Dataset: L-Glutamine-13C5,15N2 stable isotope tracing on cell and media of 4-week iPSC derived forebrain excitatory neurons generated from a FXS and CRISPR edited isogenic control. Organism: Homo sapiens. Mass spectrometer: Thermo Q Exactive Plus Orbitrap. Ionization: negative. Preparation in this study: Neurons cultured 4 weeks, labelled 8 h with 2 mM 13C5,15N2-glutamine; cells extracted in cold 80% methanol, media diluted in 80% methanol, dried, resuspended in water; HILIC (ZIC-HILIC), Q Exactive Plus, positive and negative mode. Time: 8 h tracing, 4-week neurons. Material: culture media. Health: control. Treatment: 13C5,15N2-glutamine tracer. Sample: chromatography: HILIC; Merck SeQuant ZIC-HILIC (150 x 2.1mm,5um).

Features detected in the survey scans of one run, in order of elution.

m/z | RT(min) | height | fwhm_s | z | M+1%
281.080 | 13.30 | 1.5e5 | 4 | - | -
231.064 | 13.30 | 1.5e5 | 4 | - | -
276.110 | 13.30 | 1.4e5 | 4 | - | -
295.095 | 13.30 | 1.4e5 | 4 | - | -
227.057 | 13.30 | 1.4e5 | 4 | - | -
140.034 | 13.30 | 1.4e5 | 7 | - | -
76.987 | 13.32 | 6.9e5 | 4 | - | -
109.003 | 13.32 | 3.6e5 | 23 | - | -
84.019 | 13.32 | 2.7e5 | 7 | - | -
106.036 | 13.32 | 2.6e5 | 13 | - | -
113.023 | 13.32 | 2.2e5 | 20 | - | -
72.992 | 13.32 | 2.0e5 | 7 | - | -
72.008 | 13.32 | 1.9e5 | 59 | - | -
93.027 | 13.32 | 1.8e5 | 7 | - | -
157.086 | 13.35 | 2.6e5 | 210 | - | -
83.012 | 13.35 | 1.4e5 | 9 | - | -
112.936 | 13.37 | 3.2e5 | 9 | - | -
96.976 | 13.44 | 2.1e5 | 26 | - | -
121.028 | 13.47 | 4.9e5 | 13 | - | -
262.095 | 13.47 | 2.0e5 | 13 | - | -
202.062 | 13.47 | 1.9e5 | 6 | - | -
299.127 | 13.47 | 1.5e5 | 4 | - | -
170.996 | 13.47 | 1.4e5 | 9 | - | -
227.068 | 13.51 | 3.5e5 | 11 | - | -
170.072 | 13.51 | 3.0e5 | 14 | - | -
198.042 | 13.51 | 2.7e5 | 16 | - | -
254.105 | 13.51 | 2.7e5 | 10 | - | -
171.030 | 13.51 | 2.5e5 | 22 | - | -
119.048 | 13.51 | 2.4e5 | 14 | - | -
197.046 | 13.51 | 2.3e5 | 14 | - | -
179.093 | 13.51 | 2.1e5 | 12 | - | -
164.071 | 13.51 | 2.0e5 | 53 | - | -
228.053 | 13.51 | 2.0e5 | 8 | - | -
217.109 | 13.51 | 1.9e5 | 7 | - | -
278.116 | 13.51 | 1.9e5 | 7 | 1 | 8
276.100 | 13.51 | 1.6e5 | 7 | - | -
271.132 | 13.51 | 1.5e5 | 11 | - | -
175.098 | 13.51 | 1.5e5 | 6 | - | -
263.105 | 13.51 | 1.5e5 | 6 | - | -
254.116 | 13.51 | 1.4e5 | 4 | - | -
131.043 | 13.54 | 2.7e5 | 16 | - | -
199.098 | 13.54 | 1.9e5 | 16 | - | -
214.109 | 13.54 | 1.7e5 | 23 | - | -
121.028 | 13.59 | 4.2e5 | 6 | - | -
84.019 | 13.59 | 4.1e5 | 13 | - | -
129.029 | 13.59 | 3.1e5 | 7 | - | -
181.051 | 13.59 | 2.6e5 | 27 | - | -
148.014 | 13.59 | 2.5e5 | 14 | - | -
211.062 | 13.59 | 2.4e5 | 16 | - | -
162.041 | 13.59 | 2.2e5 | 9 | - | -
163.069 | 13.59 | 2.1e5 | 14 | - | -
206.057 | 13.59 | 2.0e5 | 12 | - | -
175.025 | 13.59 | 1.9e5 | 12 | - | -
185.057 | 13.59 | 1.8e5 | 11 | - | -
163.025 | 13.59 | 1.8e5 | 12 | - | -
173.065 | 13.59 | 1.7e5 | 13 | - | -
301.106 | 13.59 | 1.5e5 | 4 | - | -
254.080 | 13.59 | 1.4e5 | 9 | - | -
187.081 | 13.61 | 2.1e5 | 16 | - | -
161.035 | 13.61 | 1.9e5 | 16 | - | -
122.054 | 13.61 | 1.8e5 | 24 | - | -
103.029 | 13.61 | 1.5e5 | 10 | - | -
76.987 | 13.63 | 5.5e5 | 10 | - | -
134.054 | 13.63 | 2.3e5 | 14 | - | -
166.025 | 13.63 | 1.8e5 | 12 | - | -
93.027 | 13.63 | 1.7e5 | 10 | - | -
101.034 | 13.63 | 1.6e5 | 7 | - | -
132.031 | 13.66 | 2.8e5 | 10 | - | -
142.061 | 13.66 | 2.3e5 | 6 | - | -
287.127 | 13.66 | 1.6e5 | 4 | - | -
185.154 | 13.66 | 1.5e5 | 22 | - | -
251.069 | 13.66 | 1.5e5 | 4 | - | -
225.078 | 13.66 | 1.4e5 | 4 | - | -
241.121 | 13.66 | 1.4e5 | 7 | - | -
254.116 | 13.66 | 1.4e5 | 4 | - | -
121.028 | 13.71 | 3.9e5 | 7 | - | -
133.065 | 13.73 | 1.5e5 | 16 | - | -
158.943 | 13.73 | 1.4e5 | 22 | - | -
117.020 | 13.78 | 6.9e5 | 7 | - | -
229.084 | 13.78 | 4.5e5 | 4 | - | -
121.028 | 13.78 | 4.1e5 | 9 | - | -
109.003 | 13.80 | 3.1e5 | 6 | - | -
220.084 | 13.80 | 2.1e5 | 6 | - | -
130.050 | 13.80 | 1.5e5 | 12 | - | -
173.957 | 13.83 | 1.4e5 | 10 | - | -
100.984 | 13.85 | 2.1e5 | 48 | - | -
133.013 | 13.85 | 1.9e5 | 33 | - | -
244.120 | 13.87 | 1.8e5 | 7 | - | -
275.090 | 13.87 | 1.5e5 | 7 | - | -
204.077 | 13.90 | 2.3e5 | 6 | - | -
235.084 | 13.90 | 2.3e5 | 6 | - | -
192.041 | 13.90 | 2.0e5 | 6 | - | -
143.045 | 13.90 | 1.9e5 | 19 | - | -
161.035 | 13.90 | 1.7e5 | 6 | - | -
85.003 | 13.90 | 1.7e5 | 12 | - | -
108.027 | 13.90 | 1.6e5 | 12 | - | -
176.093 | 13.90 | 1.6e5 | 6 | - | -
148.070 | 13.90 | 1.6e5 | 13 | - | -
196.072 | 13.90 | 1.6e5 | 6 | - | -
142.061 | 13.90 | 1.5e5 | 7 | - | -
105.020 | 13.90 | 1.5e5 | 12 | - | -
203.076 | 13.90 | 1.5e5 | 10 | - | -
102.018 | 13.90 | 1.4e5 | 7 | - | -
151.025 | 13.90 | 1.4e5 | 12 | - | -
199.098 | 13.90 | 1.4e5 | 7 | - | -
147.019 | 13.92 | 2.0e5 | 19 | - | -
169.061 | 13.92 | 1.7e5 | 9 | - | -
153.041 | 13.92 | 1.5e5 | 7 | - | -
140.034 | 13.92 | 1.5e5 | 14 | - | -
121.028 | 13.97 | 3.7e5 | 12 | - | -
96.976 | 13.97 | 2.1e5 | 33 | - | -
185.154 | 13.97 | 1.5e5 | 6 | - | -
170.996 | 13.97 | 1.4e5 | 7 | - | -
99.055 | 14.02 | 1.7e5 | 29 | - | -
147.038 | 14.02 | 1.5e5 | 7 | - | -
251.069 | 14.02 | 1.4e5 | 4 | - | -
118.050 | 14.02 | 1.4e5 | 25 | - | -
126.055 | 14.04 | 1.7e5 | 42 | - | -
76.003 | 14.07 | 8.3e5 | 19 | - | -
73.016 | 14.07 | 6.6e5 | 7 | - | -
100.998 | 14.07 | 3.0e5 | 16 | - | -
96.019 | 14.07 | 2.1e5 | 19 | - | -
189.089 | 14.07 | 2.1e5 | 6 | - | -
247.084 | 14.07 | 1.9e5 | 12 | - | -
250.095 | 14.07 | 1.4e5 | 7 | - | -
73.028 | 14.09 | 2.1e5 | 26 | - | -
235.074 | 14.11 | 2.1e5 | 10 | - | -
85.039 | 14.11 | 2.0e5 | 22 | - | -
241.121 | 14.11 | 1.6e5 | 3 | - | -
130.050 | 14.11 | 1.5e5 | 10 | - | -
286.106 | 14.11 | 1.5e5 | 4 | - | -
299.090 | 14.11 | 1.4e5 | 4 | - | -
96.032 | 14.11 | 1.4e5 | 9 | - | -
169.097 | 14.14 | 2.0e5 | 46 | - | -
199.098 | 14.14 | 1.7e5 | 17 | - | -
234.063 | 14.14 | 1.6e5 | 6 | - | -
208.072 | 14.14 | 1.6e5 | 11 | - | -
83.032 | 14.14 | 1.6e5 | 10 | - | -
112.014 | 14.14 | 1.5e5 | 14 | - | -
272.079 | 14.14 | 1.4e5 | 4 | - | -
162.959 | 14.16 | 2.9e5 | 60 | - | -
180.957 | 14.21 | 1.8e5 | 9 | - | -
208.062 | 14.23 | 1.6e5 | 10 | - | -
159.030 | 14.26 | 1.1e6 | 36 | - | -
119.060 | 14.26 | 7.0e5 | 37 | - | -
132.039 | 14.26 | 4.9e5 | 37 | - | -
134.046 | 14.26 | 4.0e5 | 23 | - | -
158.054 | 14.26 | 3.4e5 | 23 | - | -
149.082 | 14.26 | 3.1e5 | 45 | - | -
137.071 | 14.26 | 3.1e5 | 24 | - | -
131.043 | 14.26 | 2.8e5 | 27 | - | -
129.045 | 14.26 | 2.5e5 | 22 | - | -
122.054 | 14.26 | 2.0e5 | 6 | - | -
202.081 | 14.26 | 1.7e5 | 9 | - | -
176.093 | 14.26 | 1.6e5 | 6 | - | -
306.111 | 14.26 | 1.6e5 | 13 | - | -
284.091 | 14.26 | 1.4e5 | 10 | - | -
84.027 | 14.28 | 3.9e5 | 42 | - | -
72.008 | 14.28 | 2.9e5 | 19 | - | -
163.069 | 14.28 | 2.5e5 | 24 | - | -
101.034 | 14.28 | 2.2e5 | 6 | - | -
106.044 | 14.28 | 2.1e5 | 6 | - | -
114.018 | 14.31 | 8.6e5 | 22 | - | -
90.970 | 14.31 | 2.3e5 | 88 | - | -
160.062 | 14.33 | 9.4e5 | 23 | - | -
134.071 | 14.33 | 9.0e5 | 43 | - | -
164.082 | 14.33 | 7.2e5 | 23 | - | -
165.041 | 14.33 | 6.2e5 | 43 | - | -
126.030 | 14.33 | 6.1e5 | 43 | - | -
141.030 | 14.33 | 6.1e5 | 35 | - | -
168.041 | 14.33 | 5.2e5 | 29 | - | -
155.045 | 14.33 | 4.7e5 | 22 | - | -
167.045 | 14.33 | 4.2e5 | 36 | - | -
153.066 | 14.33 | 4.2e5 | 20 | - | -
124.014 | 14.33 | 4.1e5 | 22 | - | -
126.019 | 14.33 | 3.9e5 | 22 | - | -
149.071 | 14.33 | 3.6e5 | 22 | - | -
127.014 | 14.33 | 3.3e5 | 43 | - | -
100.998 | 14.33 | 2.9e5 | 11 | - | -
85.039 | 14.33 | 2.5e5 | 6 | - | -
243.089 | 14.33 | 2.3e5 | 7 | - | -
247.084 | 14.33 | 2.3e5 | 13 | - | -
143.045 | 14.33 | 2.2e5 | 7 | - | -
96.019 | 14.33 | 2.1e5 | 16 | - | -
278.116 | 14.33 | 2.1e5 | 14 | - | -
151.025 | 14.33 | 1.9e5 | 7 | - | -
151.014 | 14.33 | 1.9e5 | 11 | - | -
227.057 | 14.33 | 1.5e5 | 13 | - | -
176.046 | 14.35 | 1.2e6 | 35 | - | -
158.035 | 14.35 | 1.2e6 | 23 | - | -
179.057 | 14.35 | 1.2e6 | 23 | - | -
118.004 | 14.35 | 1.1e6 | 22 | - | -
199.062 | 14.35 | 1.1e6 | 22 | - | -
213.089 | 14.35 | 1.0e6 | 20 | - | -
185.083 | 14.35 | 1.0e6 | 23 | - | -
203.093 | 14.35 | 9.9e5 | 23 | - | -
203.057 | 14.35 | 9.7e5 | 35 | - | -
135.019 | 14.35 | 9.6e5 | 23 | - | -
241.084 | 14.35 | 9.6e5 | 13 | - | -
149.035 | 14.35 | 9.5e5 | 23 | - | -
